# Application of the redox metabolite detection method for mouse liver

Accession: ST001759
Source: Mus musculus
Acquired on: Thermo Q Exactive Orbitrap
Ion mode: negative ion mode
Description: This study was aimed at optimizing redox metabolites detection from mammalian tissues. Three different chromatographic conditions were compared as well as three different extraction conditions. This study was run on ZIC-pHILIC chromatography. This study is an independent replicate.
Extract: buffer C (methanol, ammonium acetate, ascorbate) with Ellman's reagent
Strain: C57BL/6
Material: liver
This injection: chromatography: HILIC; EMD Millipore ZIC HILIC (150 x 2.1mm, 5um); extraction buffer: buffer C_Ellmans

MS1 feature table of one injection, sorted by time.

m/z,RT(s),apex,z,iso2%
156.941,179,3.8e4,-,-
198.954,179,3.6e4,-,-
112.004,179,3.3e4,-,-
211.134,179,3.3e4,-,-
188.093,180,1.5e5,-,-
178.051,180,1.4e5,-,-
228.010,180,9.4e4,2,-
107.934,180,5.1e4,-,-
319.140,180,5.0e4,-,-
182.010,180,3.9e4,-,-
161.989,182,4.0e5,-,-
114.936,182,3.8e5,-,-
190.054,182,2.8e5,-,-
132.929,182,1.0e5,-,-
105.936,182,9.2e4,-,-
144.030,182,4.7e4,-,-
219.969,182,4.3e4,-,-
159.103,182,4.0e4,-,-
306.964,182,3.9e4,-,-
203.869,182,3.7e4,-,-
194.057,182,3.6e4,-,-
140.035,182,3.4e4,-,-
298.157,182,3.3e4,-,-
130.931,183,2.2e5,-,-
100.040,183,3.4e4,-,-
125.900,183,3.3e4,-,-
154.942,185,9.6e4,-,-
149.994,185,7.8e4,-,-
224.878,185,3.5e4,-,-
135.056,185,3.4e4,-,-
184.938,185,3.4e4,-,-
150.990,186,4.3e5,-,-
262.974,186,4.9e4,-,-
201.113,186,4.7e4,-,-
152.035,186,4.6e4,-,-
198.954,186,4.2e4,-,-
103.040,186,4.1e4,-,-
205.867,186,3.9e4,-,-
113.036,186,3.2e4,-,-
381.970,188,1.2e5,-,-
